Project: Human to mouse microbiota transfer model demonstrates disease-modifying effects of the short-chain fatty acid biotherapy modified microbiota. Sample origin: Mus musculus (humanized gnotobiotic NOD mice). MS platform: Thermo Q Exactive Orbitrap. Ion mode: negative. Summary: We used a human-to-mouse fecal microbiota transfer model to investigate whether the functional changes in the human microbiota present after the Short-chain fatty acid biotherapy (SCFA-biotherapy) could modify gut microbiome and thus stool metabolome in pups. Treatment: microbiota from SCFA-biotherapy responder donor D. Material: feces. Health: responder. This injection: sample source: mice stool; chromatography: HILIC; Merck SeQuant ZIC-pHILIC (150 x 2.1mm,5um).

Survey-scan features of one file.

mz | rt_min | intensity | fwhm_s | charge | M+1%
178.0719 | 12.73 | 1.9e6 | 15 | 1 | 11
356.1207 | 12.73 | 1.0e6 | 24 | - | -
257.0778 | 12.73 | 8.1e5 | 41 | - | -
250.0446 | 12.74 | 1.7e6 | 14 | - | -
286.1883 | 12.74 | 1.2e6 | 20 | - | -
391.1357 | 12.74 | 5.9e5 | 19 | - | -
292.1666 | 12.74 | 4.0e5 | 15 | - | -
385.1610 | 12.74 | 3.7e5 | 29 | - | -
245.0430 | 12.76 | 2.3e6 | 16 | - | -
297.1206 | 12.76 | 8.4e5 | 18 | - | -
152.0828 | 12.76 | 6.8e5 | 17 | - | -
218.0542 | 12.76 | 4.8e5 | 15 | - | -
225.0493 | 12.76 | 4.3e5 | 15 | - | -
321.0302 | 12.76 | 3.9e5 | 15 | - | -
267.0251 | 12.76 | 3.8e5 | 12 | - | -
156.0777 | 12.77 | 9.3e5 | 13 | - | -
122.0246 | 12.79 | 1.8e6 | 17 | - | -
296.9880 | 12.79 | 3.8e5 | 20 | - | -
196.0725 | 12.80 | 1.4e6 | 19 | - | -
413.1301 | 12.80 | 1.1e6 | 19 | 1 | 20
299.0865 | 12.80 | 5.6e5 | 13 | - | -
294.9912 | 12.80 | 5.4e5 | 25 | - | -
461.1337 | 12.80 | 5.2e5 | 24 | - | -
398.0743 | 12.80 | 5.0e5 | 21 | - | -
194.0819 | 12.80 | 3.9e5 | 61 | - | -
321.0650 | 12.80 | 3.8e5 | 12 | - | -
234.0353 | 12.82 | 4.9e5 | 15 | - | -
150.5404 | 12.82 | 4.0e5 | 16 | - | -
179.5669 | 12.82 | 3.4e5 | 17 | - | -
199.0279 | 12.84 | 4.1e5 | 27 | - | -
258.1820 | 12.85 | 1.1e6 | 21 | - | -
156.9429 | 12.85 | 8.2e5 | 120 | - | -
325.1158 | 12.85 | 5.4e5 | 14 | - | -
119.5401 | 12.85 | 3.4e5 | 17 | - | -
289.1043 | 12.87 | 1.4e6 | 30 | - | -
347.1111 | 12.87 | 8.8e5 | 23 | - | -
188.9950 | 12.87 | 4.1e5 | 10 | - | -
194.0433 | 12.88 | 1.6e6 | 24 | - | -
162.0770 | 12.88 | 1.0e6 | 16 | - | -
193.0715 | 12.88 | 6.2e5 | 22 | - | -
329.1107 | 12.88 | 5.9e5 | 17 | - | -
218.1032 | 12.88 | 3.9e5 | 29 | - | -
110.0245 | 12.90 | 9.9e5 | 26 | - | -
154.0620 | 12.90 | 9.4e5 | 35 | - | -
124.0072 | 12.90 | 4.0e5 | 12 | - | -
118.0508 | 12.91 | 6.4e5 | 20 | - | -
224.0673 | 12.91 | 5.5e5 | 15 | - | -
328.1022 | 12.91 | 3.8e5 | 25 | - | -
190.0719 | 12.93 | 2.7e6 | 20 | - | -
231.0872 | 12.93 | 1.5e6 | 33 | - | -
284.0752 | 12.93 | 1.3e6 | 39 | - | -
246.0615 | 12.93 | 1.0e6 | 18 | - | -
357.0763 | 12.93 | 5.0e5 | 14 | - | -
360.1413 | 12.93 | 4.1e5 | 17 | - | -
307.0965 | 12.94 | 8.1e5 | 15 | - | -
148.0767 | 12.94 | 8.0e5 | 15 | - | -
161.0564 | 12.94 | 5.4e5 | 36 | - | -
238.0930 | 12.94 | 4.5e5 | 15 | - | -
389.1302 | 12.94 | 4.0e5 | 19 | - | -
159.0297 | 12.94 | 4.0e5 | 42 | - | -
197.0678 | 12.96 | 6.5e5 | 16 | - | -
317.0776 | 12.96 | 5.2e5 | 16 | - | -
253.0928 | 12.97 | 1.5e6 | 39 | - | -
348.0809 | 12.97 | 9.3e5 | 15 | - | -
439.1565 | 12.97 | 5.2e5 | 17 | - | -
273.1209 | 12.97 | 4.9e5 | 24 | - | -
255.0618 | 12.97 | 4.5e5 | 10 | - | -
362.1830 | 12.99 | 2.1e6 | 18 | 1 | 25
319.1148 | 12.99 | 1.5e6 | 24 | - | -
263.0966 | 12.99 | 1.0e6 | 21 | 1 | 21
123.0562 | 12.99 | 9.6e5 | 16 | - | -
177.0666 | 12.99 | 5.4e5 | 15 | - | -
165.0668 | 12.99 | 5.2e5 | 41 | - | -
384.1646 | 12.99 | 4.6e5 | 16 | - | -
201.0878 | 12.99 | 4.5e5 | 25 | - | -
189.0029 | 12.99 | 3.9e5 | 13 | - | -
185.0123 | 12.99 | 3.9e5 | 14 | - | -
555.1342 | 12.99 | 3.7e5 | 17 | - | -
484.1938 | 12.99 | 3.5e5 | 15 | - | -
167.0209 | 13.00 | 3.1e6 | 14 | - | -
325.1005 | 13.00 | 1.9e6 | 16 | - | -
405.0705 | 13.00 | 1.6e6 | 100 | - | -
365.0127 | 13.00 | 8.5e5 | 15 | - | -
96.9695 | 13.00 | 7.7e5 | 49 | - | -
359.0895 | 13.00 | 7.1e5 | 14 | - | -
289.0696 | 13.00 | 6.4e5 | 19 | - | -
285.0606 | 13.00 | 5.5e5 | 15 | - | -
276.0544 | 13.00 | 4.8e5 | 15 | - | -
539.1024 | 13.00 | 4.8e5 | 14 | - | -
366.1141 | 13.00 | 4.0e5 | 15 | - | -
257.0301 | 13.00 | 3.7e5 | 13 | - | -
192.0664 | 13.00 | 3.4e5 | 17 | - | -
213.0877 | 13.02 | 2.1e6 | 19 | - | -
242.0410 | 13.02 | 1.5e6 | 17 | - | -
339.0956 | 13.02 | 1.3e6 | 20 | - | -
545.1714 | 13.02 | 1.1e6 | 18 | 1 | 27
282.1092 | 13.02 | 9.8e5 | 24 | - | -
228.0510 | 13.02 | 7.7e5 | 18 | - | -
121.0406 | 13.02 | 4.7e5 | 19 | - | -
222.0981 | 13.02 | 4.1e5 | 10 | - | -
713.4713 | 13.02 | 3.8e5 | 37 | 1 | 70
433.1132 | 13.02 | 3.8e5 | 16 | - | -
145.0616 | 13.03 | 8.1e5 | 22 | - | -
341.0919 | 13.03 | 4.1e5 | 19 | - | -
135.0562 | 13.03 | 3.4e5 | 16 | - | -
239.0560 | 13.05 | 2.1e6 | 17 | - | -
242.0667 | 13.05 | 1.6e6 | 30 | 1 | 10
492.1828 | 13.05 | 1.3e6 | 19 | - | -
288.1215 | 13.05 | 1.2e6 | 36 | - | -
328.1333 | 13.05 | 7.5e5 | 18 | - | -
232.0933 | 13.05 | 6.3e5 | 30 | - | -
246.0439 | 13.05 | 3.5e5 | 24 | - | -
197.0453 | 13.06 | 2.7e6 | 20 | - | -
308.0124 | 13.06 | 7.6e5 | 15 | - | -
239.0764 | 13.06 | 6.7e5 | 19 | - | -
258.0729 | 13.08 | 3.2e6 | 17 | 1 | 10
258.1085 | 13.08 | 1.6e6 | 16 | - | -
190.0936 | 13.08 | 8.2e5 | 15 | - | -
330.1307 | 13.08 | 6.1e5 | 28 | - | -
386.1314 | 13.08 | 5.4e5 | 24 | - | -
296.0876 | 13.09 | 7.7e5 | 20 | - | -
229.1303 | 13.09 | 4.6e5 | 14 | - | -
280.0554 | 13.11 | 5.0e5 | 16 | - | -
340.1144 | 13.11 | 4.3e5 | 36 | - | -
275.1083 | 13.12 | 7.0e5 | 18 | - | -
211.0011 | 13.14 | 6.4e5 | 15 | - | -
164.0387 | 13.15 | 1.6e6 | 17 | - | -
223.0224 | 13.15 | 4.1e5 | 16 | - | -
94.9804 | 13.17 | 1.8e6 | 4 | - | -
725.1924 | 13.17 | 7.5e5 | 24 | 1 | 37
256.0591 | 13.17 | 6.5e5 | 16 | - | -
307.0664 | 13.17 | 4.0e5 | 39 | - | -
228.0986 | 13.17 | 3.5e5 | 20 | - | -
201.0403 | 13.18 | 3.1e6 | 16 | - | -
202.0828 | 13.18 | 6.4e5 | 17 | - | -
385.1349 | 13.18 | 3.6e5 | 15 | - | -
198.0502 | 13.18 | 3.4e5 | 25 | - | -
291.0915 | 13.20 | 7.4e5 | 19 | - | -
180.9811 | 13.21 | 2.0e6 | 15 | - | -
245.1140 | 13.21 | 1.6e6 | 77 | - | -
182.9967 | 13.21 | 1.2e6 | 20 | - | -
403.1029 | 13.21 | 9.5e5 | 17 | - | -
214.0720 | 13.23 | 1.1e6 | 52 | - | -
386.0949 | 13.23 | 5.4e5 | 17 | - | -
293.0450 | 13.23 | 4.8e5 | 16 | - | -
256.0938 | 13.24 | 6.5e5 | 31 | - | -
253.0828 | 13.24 | 4.4e5 | 13 | - | -
305.0874 | 13.26 | 2.6e6 | 23 | - | -
304.1034 | 13.26 | 1.3e6 | 31 | 1 | 12
677.2134 | 13.26 | 1.1e6 | 20 | 1 | 31
312.0703 | 13.26 | 7.1e5 | 24 | - | -
634.1061 | 13.26 | 7.0e5 | 16 | 1 | 24
397.1612 | 13.26 | 5.1e5 | 16 | - | -
316.5496 | 13.26 | 4.6e5 | 10 | - | -
489.3025 | 13.26 | 4.1e5 | 68 | - | -
173.0929 | 13.28 | 9.5e5 | 17 | - | -
411.0576 | 13.28 | 6.1e5 | 16 | - | -
595.1405 | 13.28 | 4.0e5 | 19 | - | -
229.0352 | 13.28 | 3.5e5 | 28 | - | -
385.0925 | 13.29 | 2.3e6 | 17 | - | -
318.1305 | 13.29 | 2.0e6 | 40 | 1 | 16
244.0460 | 13.29 | 1.4e6 | 15 | - | -
593.1503 | 13.29 | 6.0e5 | 22 | - | -
94.9804 | 13.31 | 1.9e6 | 7 | - | -
209.0453 | 13.31 | 1.6e6 | 17 | - | -
201.1243 | 13.31 | 1.3e6 | 16 | - | -
229.0827 | 13.31 | 9.1e5 | 73 | - | -
345.1416 | 13.31 | 4.6e5 | 38 | - | -
234.0613 | 13.31 | 4.3e5 | 34 | - | -
426.1262 | 13.31 | 4.3e5 | 26 | - | -
87.0087 | 13.31 | 3.9e5 | 22 | - | -
113.0355 | 13.32 | 7.8e5 | 18 | - | -
314.0715 | 13.32 | 4.9e5 | 19 | - | -
174.0770 | 13.34 | 1.6e6 | 18 | - | -
203.0672 | 13.34 | 1.6e6 | 17 | - | -
221.0124 | 13.34 | 8.5e5 | 15 | - | -
287.0903 | 13.34 | 6.1e5 | 18 | - | -
244.1666 | 13.34 | 3.7e5 | 14 | - | -
335.1231 | 13.35 | 5.0e5 | 18 | - | -
372.2236 | 13.37 | 4.1e5 | 27 | - | -
189.0768 | 13.38 | 9.8e5 | 21 | - | -
390.0777 | 13.38 | 9.2e5 | 28 | - | -
247.0822 | 13.40 | 2.0e6 | 23 | - | -
295.1034 | 13.40 | 1.6e6 | 45 | 1 | 18
809.2555 | 13.40 | 9.7e5 | 17 | 1 | 39
236.0571 | 13.40 | 5.7e5 | 23 | - | -
115.0035 | 13.40 | 5.3e5 | 22 | - | -
87.0087 | 13.40 | 4.0e5 | 28 | - | -
285.0845 | 13.41 | 1.3e6 | 38 | - | -
368.0444 | 13.41 | 5.2e5 | 24 | - | -
330.0804 | 13.43 | 8.6e5 | 20 | - | -
208.0251 | 13.43 | 7.2e5 | 15 | - | -
366.0456 | 13.43 | 6.9e5 | 21 | - | -
279.0962 | 13.43 | 5.0e5 | 38 | - | -
625.0940 | 13.43 | 4.0e5 | 15 | - | -
137.9865 | 13.44 | 7.8e5 | 14 | - | -
264.0542 | 13.44 | 5.2e5 | 48 | - | -
194.0324 | 13.46 | 4.7e5 | 24 | - | -
309.1016 | 13.47 | 8.6e5 | 19 | - | -
364.0490 | 13.49 | 1.5e6 | 20 | - | -
334.0773 | 13.49 | 1.4e6 | 39 | - | -
220.0824 | 13.49 | 7.5e5 | 34 | - | -
159.0661 | 13.49 | 7.0e5 | 38 | - | -
191.0671 | 13.49 | 6.0e5 | 24 | - | -
175.0723 | 13.49 | 4.7e5 | 21 | - | -
253.1304 | 13.49 | 3.8e5 | 15 | - | -
418.1463 | 13.50 | 9.2e5 | 28 | - | -
234.0440 | 13.50 | 8.1e5 | 26 | - | -
226.0832 | 13.52 | 1.2e6 | 17 | - | -
187.0609 | 13.52 | 1.0e6 | 41 | - | -
235.0459 | 13.52 | 8.7e5 | 24 | - | -
321.1683 | 13.52 | 4.2e5 | 25 | - | -
297.1067 | 13.52 | 3.5e5 | 26 | - | -
306.1059 | 13.54 | 8.3e5 | 13 | - | -
355.1495 | 13.54 | 7.0e5 | 21 | - | -
329.1471 | 13.54 | 6.6e5 | 16 | - | -
405.0479 | 13.54 | 3.8e5 | 17 | - | -
271.1298 | 13.55 | 9.1e5 | 17 | - | -
163.0247 | 13.55 | 9.0e5 | 16 | - | -
273.1455 | 13.55 | 7.0e5 | 16 | - | -
941.2983 | 13.55 | 6.4e5 | 19 | 1 | 43
288.0840 | 13.55 | 6.2e5 | 17 | - | -
362.1340 | 13.55 | 5.4e5 | 14 | - | -
241.1305 | 13.57 | 6.2e5 | 25 | - | -
224.0201 | 13.57 | 5.4e5 | 21 | - | -
563.1395 | 13.57 | 5.0e5 | 22 | - | -
356.1580 | 13.57 | 4.4e5 | 18 | - | -
195.0080 | 13.60 | 5.8e5 | 14 | - | -
377.1199 | 13.60 | 4.1e5 | 18 | - | -
407.1567 | 13.60 | 3.5e5 | 22 | - | -
243.0621 | 13.61 | 5.2e5 | 20 | - | -
294.0085 | 13.61 | 4.1e5 | 22 | - | -
303.1388 | 13.63 | 5.6e5 | 22 | - | -
324.1175 | 13.63 | 4.9e5 | 16 | - | -
252.0625 | 13.64 | 2.0e6 | 23 | - | -
341.1541 | 13.64 | 9.1e5 | 19 | - | -
363.1662 | 13.64 | 7.7e5 | 17 | - | -
274.0567 | 13.64 | 4.2e5 | 20 | - | -
358.0552 | 13.66 | 5.8e5 | 21 | - | -
125.5275 | 13.66 | 4.8e5 | 21 | - | -
318.0651 | 13.66 | 4.0e5 | 22 | - | -
301.1041 | 13.67 | 3.2e6 | 23 | 1 | 13
94.9805 | 13.67 | 2.0e6 | 31 | - | -
250.0449 | 13.67 | 8.3e5 | 17 | - | -
222.0195 | 13.67 | 4.4e5 | 19 | - | -
313.1009 | 13.67 | 3.9e5 | 22 | - | -
228.0365 | 13.69 | 1.6e6 | 19 | - | -
1073.3388 | 13.69 | 5.1e5 | 18 | 1 | 51
185.0124 | 13.69 | 3.9e5 | 15 | - | -
167.0588 | 13.69 | 3.4e5 | 18 | - | -
212.0563 | 13.70 | 2.5e6 | 33 | 1 | 11
355.1133 | 13.70 | 1.5e6 | 13 | - | -
154.0183 | 13.70 | 1.1e6 | 17 | - | -
401.0721 | 13.70 | 5.8e5 | 25 | - | -
267.0509 | 13.70 | 4.8e5 | 22 | - | -
456.1732 | 13.70 | 4.1e5 | 26 | - | -
339.1674 | 13.70 | 4.0e5 | 23 | - | -
211.0276 | 13.70 | 3.7e5 | 13 | - | -
191.0559 | 13.72 | 3.2e6 | 26 | 1 | 7
272.0890 | 13.72 | 2.3e6 | 25 | 1 | 12
346.0554 | 13.72 | 1.2e6 | 15 | - | -
232.0824 | 13.72 | 1.1e6 | 79 | - | -
536.1653 | 13.72 | 5.8e5 | 13 | - | -
328.1163 | 13.72 | 5.7e5 | 18 | - | -
219.0873 | 13.72 | 5.4e5 | 27 | - | -
333.1308 | 13.73 | 8.2e5 | 15 | - | -
387.1388 | 13.73 | 4.0e5 | 19 | - | -
148.0614 | 13.73 | 3.8e5 | 15 | - | -
94.0295 | 13.75 | 7.3e5 | 43 | - | -
107.0488 | 13.75 | 5.0e5 | 16 | - | -
186.5747 | 13.75 | 3.7e5 | 20 | - | -
205.0351 | 13.76 | 2.5e6 | 22 | 1 | 8
182.9966 | 13.76 | 2.5e6 | 15 | - | -
238.0829 | 13.76 | 7.2e5 | 27 | - | -
152.0352 | 13.78 | 6.8e5 | 21 | - | -
409.1344 | 13.78 | 4.9e5 | 20 | - | -
123.0692 | 13.78 | 3.8e5 | 16 | - | -
373.1351 | 13.80 | 3.8e5 | 19 | - | -
374.1564 | 13.81 | 1.0e6 | 20 | - | -
203.1035 | 13.81 | 1.0e6 | 17 | - | -
182.0570 | 13.81 | 6.5e5 | 23 | - | -
174.0406 | 13.81 | 5.0e5 | 18 | - | -
211.0011 | 13.81 | 4.2e5 | 15 | - | -
343.7314 | 13.81 | 3.9e5 | 15 | 3 | 70
239.1146 | 13.83 | 1.7e6 | 16 | 1 | 11
266.0280 | 13.83 | 3.6e5 | 15 | - | -
381.1040 | 13.83 | 3.4e5 | 20 | - | -
286.1049 | 13.84 | 1.3e6 | 31 | - | -
275.0887 | 13.84 | 1.0e6 | 50 | - | -
250.0935 | 13.84 | 8.2e5 | 22 | - | -
315.0948 | 13.84 | 6.1e5 | 17 | - | -
197.0124 | 13.84 | 5.5e5 | 18 | - | -
310.0928 | 13.86 | 7.5e5 | 23 | - | -
206.0666 | 13.86 | 5.3e5 | 20 | - | -
147.0298 | 13.86 | 4.4e5 | 34 | - | -
311.0985 | 13.86 | 3.5e5 | 42 | - | -
258.0732 | 13.87 | 1.3e6 | 19 | - | -
225.0403 | 13.87 | 4.3e5 | 19 | - | -
280.1042 | 13.89 | 1.2e6 | 26 | - | -
296.0766 | 13.89 | 1.0e6 | 22 | - | -
516.1007 | 13.89 | 7.0e5 | 16 | - | -
343.0607 | 13.89 | 4.9e5 | 20 | - | -
335.0923 | 13.89 | 3.8e5 | 26 | - | -
360.1229 | 13.90 | 6.3e5 | 15 | - | -
327.1159 | 13.90 | 5.1e5 | 18 | - | -
258.0614 | 13.93 | 2.7e6 | 31 | 1 | 10
270.1094 | 13.93 | 2.0e6 | 15 | 1 | 15
415.1799 | 13.93 | 5.7e5 | 28 | - | -
695.2618 | 13.93 | 4.9e5 | 16 | 1 | 36
602.1869 | 13.93 | 3.6e5 | 18 | - | -
152.0640 | 13.95 | 5.2e5 | 15 | - | -
224.0675 | 13.96 | 1.7e6 | 18 | - | -
181.0715 | 13.96 | 1.6e6 | 24 | 1 | 8
371.1210 | 13.96 | 6.4e5 | 30 | - | -
88.0402 | 13.96 | 4.2e5 | 20 | - | -
350.1577 | 13.98 | 5.6e5 | 17 | - | -
371.1574 | 13.99 | 6.6e5 | 26 | - | -
405.1508 | 14.01 | 9.1e5 | 30 | - | -
255.0703 | 14.04 | 1.9e6 | 24 | 1 | 13
414.1985 | 14.04 | 7.9e5 | 17 | - | -
176.0562 | 14.05 | 1.7e6 | 22 | - | -
181.0286 | 14.05 | 9.1e5 | 26 | - | -
126.5298 | 14.05 | 4.3e5 | 22 | - | -
244.1663 | 14.07 | 3.5e5 | 16 | - | -
333.0281 | 14.08 | 7.4e5 | 18 | - | -
210.0772 | 14.08 | 4.2e5 | 23 | - | -
273.0735 | 14.10 | 5.0e5 | 26 | - | -
247.1297 | 14.10 | 4.3e5 | 20 | - | -
305.0866 | 14.11 | 1.7e6 | 37 | - | -
222.0983 | 14.11 | 6.4e5 | 26 | - | -
285.0282 | 14.11 | 3.4e5 | 17 | - | -
385.0925 | 14.13 | 2.6e6 | 19 | 1 | 22
203.0672 | 14.13 | 2.6e6 | 17 | - | -
190.0508 | 14.13 | 1.0e6 | 20 | - | -
734.2289 | 14.13 | 3.4e5 | 17 | 2 | 79
202.0355 | 14.14 | 8.4e5 | 36 | - | -
146.0610 | 14.14 | 8.1e5 | 17 | - | -
161.9991 | 14.14 | 3.8e5 | 19 | - | -
267.0984 | 14.16 | 3.3e6 | 15 | 1 | 23
248.0772 | 14.18 | 1.4e6 | 57 | - | -
261.1089 | 14.18 | 1.1e6 | 25 | 1 | 12
295.1295 | 14.18 | 6.6e5 | 15 | 1 | 19
472.1586 | 14.18 | 6.4e5 | 15 | 1 | 27
313.0559 | 14.18 | 4.1e5 | 29 | - | -
251.1399 | 14.18 | 4.1e5 | 11 | - | -
223.1087 | 14.19 | 1.9e6 | 16 | 1 | 15
288.1203 | 14.19 | 1.6e6 | 16 | 1 | 15
281.1254 | 14.19 | 1.0e6 | 16 | 1 | 16
203.0560 | 14.19 | 8.3e5 | 33 | - | -
217.1190 | 14.19 | 6.6e5 | 17 | - | -
360.1413 | 14.19 | 5.9e5 | 22 | - | -
800.2497 | 14.19 | 4.4e5 | 22 | 1 | 49
403.1032 | 14.19 | 3.5e5 | 14 | - | -
94.9804 | 14.21 | 2.2e6 | 34 | - | -
335.1458 | 14.21 | 1.1e6 | 16 | 1 | 15
187.0723 | 14.21 | 4.4e5 | 34 | - | -
524.1731 | 14.21 | 3.6e5 | 30 | - | -
231.0983 | 14.22 | 1.6e6 | 47 | 1 | 13
174.0770 | 14.22 | 5.9e5 | 42 | - | -
209.0663 | 14.22 | 5.8e5 | 36 | - | -
158.0457 | 14.22 | 4.7e5 | 26 | - | -
259.0568 | 14.24 | 5.9e5 | 16 | - | -
311.1225 | 14.24 | 5.4e5 | 16 | - | -
509.0927 | 14.25 | 9.3e5 | 20 | - | -
294.0832 | 14.25 | 6.4e5 | 26 | - | -
396.1402 | 14.25 | 3.4e5 | 23 | - | -
314.0857 | 14.27 | 1.1e6 | 16 | - | -
414.1618 | 14.27 | 4.4e5 | 44 | - | -
401.1213 | 14.27 | 4.1e5 | 12 | - | -
197.0554 | 14.27 | 3.8e5 | 29 | - | -
329.0301 | 14.28 | 1.6e6 | 16 | 1 | 14
164.0114 | 14.28 | 9.9e5 | 15 | - | -
345.1061 | 14.28 | 4.0e5 | 11 | - | -
171.4992 | 14.28 | 3.7e5 | 11 | - | -
207.9918 | 14.30 | 2.0e6 | 16 | - | -
344.0053 | 14.30 | 1.1e6 | 15 | 1 | 13
227.1035 | 14.30 | 9.6e5 | 110 | - | -
250.0930 | 14.30 | 7.9e5 | 22 | - | -
392.1936 | 14.30 | 7.6e5 | 17 | 1 | 24
274.1281 | 14.30 | 6.5e5 | 18 | - | -
866.2705 | 14.30 | 5.3e5 | 24 | 2 | 97
293.0993 | 14.30 | 4.7e5 | 23 | - | -
489.3024 | 14.30 | 4.2e5 | 26 | - | -
218.0668 | 14.31 | 2.7e6 | 50 | - | -
487.3048 | 14.31 | 1.4e6 | 24 | - | -
319.1144 | 14.31 | 8.9e5 | 20 | 1 | 18
245.0428 | 14.31 | 7.3e5 | 16 | - | -
157.0140 | 14.31 | 6.5e5 | 31 | - | -
320.0982 | 14.31 | 3.8e5 | 38 | - | -
289.0509 | 14.31 | 3.6e5 | 22 | - | -
285.1113 | 14.33 | 4.4e5 | 20 | - | -
175.0609 | 14.34 | 6.6e5 | 59 | - | -
330.1069 | 14.34 | 5.4e5 | 22 | - | -
275.0539 | 14.34 | 3.7e5 | 17 | - | -
269.1140 | 14.36 | 1.3e6 | 20 | - | -
89.0241 | 14.36 | 9.2e5 | 11 | - | -
250.0388 | 14.36 | 8.6e5 | 20 | - | -
490.1682 | 14.36 | 6.8e5 | 15 | - | -
328.0894 | 14.36 | 6.5e5 | 16 | - | -
488.3075 | 14.36 | 4.3e5 | 23 | - | -
